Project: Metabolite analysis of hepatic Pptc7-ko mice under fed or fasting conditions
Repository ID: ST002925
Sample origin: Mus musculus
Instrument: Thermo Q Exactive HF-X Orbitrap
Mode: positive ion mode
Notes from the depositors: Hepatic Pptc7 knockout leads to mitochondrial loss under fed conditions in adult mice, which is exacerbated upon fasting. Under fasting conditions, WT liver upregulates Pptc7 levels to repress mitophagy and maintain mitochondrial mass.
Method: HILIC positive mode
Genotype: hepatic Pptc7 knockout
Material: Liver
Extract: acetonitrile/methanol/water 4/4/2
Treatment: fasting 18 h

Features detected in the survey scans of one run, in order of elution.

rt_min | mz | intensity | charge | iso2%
11.13 | 214.059 | 1.7e6 | - | -
11.13 | 382.152 | 8.7e5 | - | -
11.13 | 206.040 | 7.7e5 | - | -
11.13 | 413.166 | 3.3e5 | - | -
11.13 | 504.259 | 2.5e5 | - | -
11.14 | 303.155 | 9.0e5 | - | -
11.14 | 72.045 | 8.6e5 | - | -
11.15 | 348.202 | 3.2e6 | 1 | -
11.15 | 486.112 | 2.7e6 | 1 | -
11.15 | 250.111 | 1.2e6 | 1 | -
11.15 | 334.581 | 1.1e6 | - | -
11.15 | 304.518 | 7.6e5 | - | -
11.15 | 303.828 | 5.7e5 | - | -
11.15 | 276.119 | 4.5e5 | - | -
11.15 | 752.501 | 4.3e5 | 1 | -
11.15 | 369.007 | 4.2e5 | - | -
11.15 | 332.693 | 3.7e5 | - | -
11.15 | 335.688 | 3.5e5 | - | -
11.15 | 559.095 | 2.7e5 | - | -
11.16 | 76.076 | 2.8e6 | - | -
11.16 | 173.092 | 2.4e6 | - | -
11.16 | 810.148 | 6.1e5 | - | -
11.16 | 191.066 | 5.8e5 | - | -
11.16 | 693.042 | 2.8e5 | - | -
11.16 | 166.086 | 2.5e5 | - | -
11.17 | 88.076 | 1.6e6 | - | -
11.17 | 347.025 | 1.6e6 | 1 | -
11.17 | 444.032 | 1.3e6 | - | -
11.17 | 590.089 | 6.2e5 | - | -
11.17 | 116.107 | 4.9e5 | - | -
11.17 | 271.165 | 3.7e5 | - | -
11.18 | 97.029 | 3.0e6 | 1 | -
11.18 | 671.061 | 2.1e6 | 1 | -
11.18 | 973.115 | 6.5e5 | - | -
11.18 | 244.095 | 5.8e5 | - | -
11.18 | 342.070 | 5.2e5 | - | -
11.18 | 198.089 | 4.8e5 | - | -
11.18 | 307.132 | 4.2e5 | - | -
11.18 | 242.115 | 3.8e5 | - | -
11.18 | 213.016 | 3.4e5 | - | -
11.18 | 532.291 | 2.7e5 | - | -
11.18 | 227.066 | 2.6e5 | - | -
11.19 | 304.139 | 2.4e6 | 1 | -
11.19 | 780.532 | 1.9e6 | 1 | 13
11.19 | 189.087 | 1.8e6 | 1 | -
11.19 | 82.066 | 1.8e6 | - | -
11.19 | 128.071 | 1.6e6 | - | -
11.19 | 119.084 | 1.2e6 | - | -
11.19 | 134.081 | 1.1e6 | - | -
11.19 | 80.050 | 5.6e5 | - | -
11.19 | 69.034 | 5.0e5 | - | -
11.19 | 117.773 | 4.8e5 | - | -
11.20 | 729.045 | 9.6e5 | - | -
11.20 | 905.078 | 7.6e5 | - | -
11.20 | 176.128 | 7.4e5 | - | -
11.20 | 118.402 | 5.2e5 | - | -
11.20 | 927.059 | 4.5e5 | - | -
11.20 | 562.155 | 2.7e5 | - | -
11.21 | 290.160 | 7.8e5 | - | -
11.21 | 742.110 | 3.7e5 | - | -
11.22 | 114.067 | 3.2e6 | - | -
11.22 | 603.024 | 2.0e6 | 1 | -
11.22 | 422.036 | 1.8e6 | 1 | -
11.22 | 581.041 | 7.4e5 | - | -
11.22 | 133.061 | 5.8e5 | - | -
11.22 | 625.005 | 3.0e5 | - | -
11.23 | 76.040 | 6.7e5 | - | -
11.23 | 240.090 | 5.7e5 | - | -
11.23 | 618.996 | 3.4e5 | - | -
11.24 | 161.065 | 6.1e5 | - | -
11.24 | 163.170 | 5.4e5 | - | -
11.24 | 752.072 | 4.0e5 | - | -
11.25 | 83.061 | 2.7e6 | - | -
11.25 | 85.029 | 4.9e5 | - | -
11.25 | 507.011 | 3.5e5 | - | -
11.25 | 206.078 | 2.4e5 | - | -
11.26 | 102.092 | 2.0e6 | - | -
11.26 | 165.051 | 1.5e6 | - | -
11.26 | 162.621 | 1.1e6 | - | -
11.26 | 877.047 | 7.9e5 | - | -
11.26 | 339.070 | 4.8e5 | - | -
11.26 | 491.033 | 3.6e5 | - | -
11.27 | 184.095 | 2.5e6 | - | -
11.27 | 103.039 | 2.2e6 | - | -
11.27 | 162.619 | 2.0e6 | - | -
11.27 | 472.001 | 3.7e5 | - | -
11.27 | 465.993 | 3.4e5 | - | -
11.28 | 175.108 | 1.2e6 | - | -
11.29 | 654.061 | 1.5e6 | 1 | -
11.29 | 776.084 | 1.3e6 | 1 | -
11.29 | 798.065 | 2.9e5 | - | -
11.30 | 288.144 | 2.8e6 | 1 | -
11.30 | 161.608 | 2.0e6 | - | -
11.30 | 371.036 | 1.2e6 | - | -
11.30 | 521.068 | 7.5e5 | - | -
11.30 | 697.101 | 5.9e5 | - | -
11.30 | 262.103 | 5.0e5 | - | -
11.30 | 276.144 | 4.8e5 | - | -
11.30 | 600.050 | 3.5e5 | - | -
11.30 | 163.170 | 3.2e5 | - | -
11.31 | 192.050 | 2.4e6 | - | -
11.31 | 622.032 | 6.2e5 | - | -
11.32 | 140.011 | 3.1e6 | - | -
11.32 | 195.003 | 2.1e6 | - | -
11.32 | 345.035 | 1.4e6 | - | -
11.32 | 367.016 | 5.4e5 | - | -
11.32 | 190.048 | 4.4e5 | - | -
11.32 | 250.998 | 3.9e5 | - | -
11.32 | 388.998 | 3.7e5 | - | -
11.32 | 214.047 | 3.2e5 | - | -
11.33 | 746.098 | 3.2e6 | 1 | 8
11.33 | 114.092 | 7.6e5 | - | -
11.33 | 162.004 | 5.2e5 | - | -
11.33 | 162.221 | 4.1e5 | - | -
11.33 | 768.079 | 3.8e5 | - | -
11.33 | 161.606 | 3.4e5 | - | -
11.33 | 216.985 | 3.3e5 | - | -
11.33 | 184.090 | 2.6e5 | - | -
11.34 | 130.050 | 1.6e6 | - | -
11.34 | 247.094 | 1.4e6 | - | -
11.34 | 161.610 | 7.4e5 | - | -
11.35 | 348.201 | 2.1e6 | 1 | -
11.35 | 160.097 | 1.5e6 | - | -
11.35 | 282.100 | 1.3e6 | - | -
11.35 | 304.176 | 1.2e6 | - | -
11.35 | 284.053 | 1.1e6 | - | -
11.35 | 302.063 | 9.9e5 | - | -
11.35 | 348.165 | 9.5e5 | - | -
11.35 | 128.071 | 7.4e5 | - | -
11.35 | 157.061 | 3.9e5 | - | -
11.35 | 643.092 | 3.6e5 | - | -
11.35 | 270.110 | 3.3e5 | - | -
11.35 | 309.129 | 3.0e5 | - | -
11.35 | 460.270 | 2.8e5 | - | -
11.35 | 233.150 | 2.8e5 | - | -
11.35 | 69.034 | 2.8e5 | - | -
11.35 | 234.087 | 2.8e5 | - | -
11.35 | 213.123 | 2.7e5 | - | -
11.35 | 766.516 | 2.7e5 | - | -
11.35 | 80.050 | 2.6e5 | - | -
11.36 | 606.085 | 2.7e6 | 1 | -
11.36 | 238.045 | 2.3e6 | - | -
11.36 | 444.032 | 2.1e6 | 1 | -
11.36 | 152.071 | 2.0e6 | 1 | -
11.36 | 198.053 | 1.5e6 | - | -
11.36 | 364.196 | 1.2e6 | 1 | -
11.36 | 266.106 | 7.1e5 | - | -
11.36 | 252.107 | 6.6e5 | - | -
11.36 | 274.274 | 6.2e5 | - | -
11.36 | 405.009 | 5.4e5 | - | -
11.36 | 186.087 | 4.8e5 | - | -
11.36 | 431.119 | 4.1e5 | - | -
11.36 | 422.036 | 3.9e5 | - | -
11.36 | 628.066 | 3.2e5 | - | -
11.36 | 238.092 | 3.1e5 | - | -
11.36 | 234.097 | 2.7e5 | - | -
11.36 | 157.074 | 2.5e5 | - | -
11.37 | 110.072 | 2.5e6 | 1 | -
11.37 | 148.097 | 6.8e5 | - | -
11.37 | 239.031 | 5.2e5 | - | -
11.37 | 172.071 | 4.9e5 | - | -
11.37 | 276.156 | 3.5e5 | - | -
11.37 | 253.008 | 2.7e5 | - | -
11.37 | 254.019 | 2.6e5 | - | -
11.38 | 236.095 | 3.0e5 | - | -
11.40 | 130.159 | 3.8e5 | - | -
11.41 | 126.022 | 1.8e6 | - | -
11.41 | 655.169 | 4.1e5 | - | -
11.41 | 306.076 | 3.7e5 | - | -
11.42 | 289.835 | 2.1e6 | 1 | -
11.42 | 291.372 | 1.8e6 | - | -
11.42 | 288.955 | 1.8e6 | - | -
11.42 | 302.232 | 1.8e6 | 1 | -
11.42 | 312.141 | 1.6e6 | - | -
11.42 | 258.110 | 1.4e6 | - | -
11.42 | 368.137 | 1.3e6 | 1 | -
11.42 | 213.076 | 5.6e5 | - | -
11.42 | 253.068 | 5.2e5 | - | -
11.42 | 111.044 | 4.6e5 | - | -
11.42 | 289.903 | 2.8e5 | - | -
11.43 | 290.480 | 2.7e6 | 1 | -
11.43 | 289.845 | 9.1e5 | - | -
11.43 | 231.086 | 7.9e5 | - | -
11.43 | 315.058 | 6.5e5 | - | -
11.43 | 664.171 | 4.4e5 | - | -
11.43 | 287.655 | 4.1e5 | - | -
11.43 | 292.697 | 3.4e5 | - | -
11.44 | 85.029 | 8.4e5 | - | -
11.44 | 205.053 | 6.7e5 | - | -
11.44 | 428.176 | 3.3e5 | - | -
11.45 | 225.207 | 7.5e5 | - | -
11.45 | 145.050 | 4.1e5 | - | -
11.45 | 140.002 | 4.1e5 | - | -
11.45 | 272.018 | 3.5e5 | - | -
11.45 | 274.201 | 3.3e5 | - | -
11.45 | 111.092 | 3.2e5 | - | -
11.45 | 182.032 | 2.8e5 | - | -
11.47 | 126.022 | 1.7e6 | - | -
11.47 | 132.066 | 6.5e5 | - | -
11.47 | 129.102 | 4.2e5 | - | -
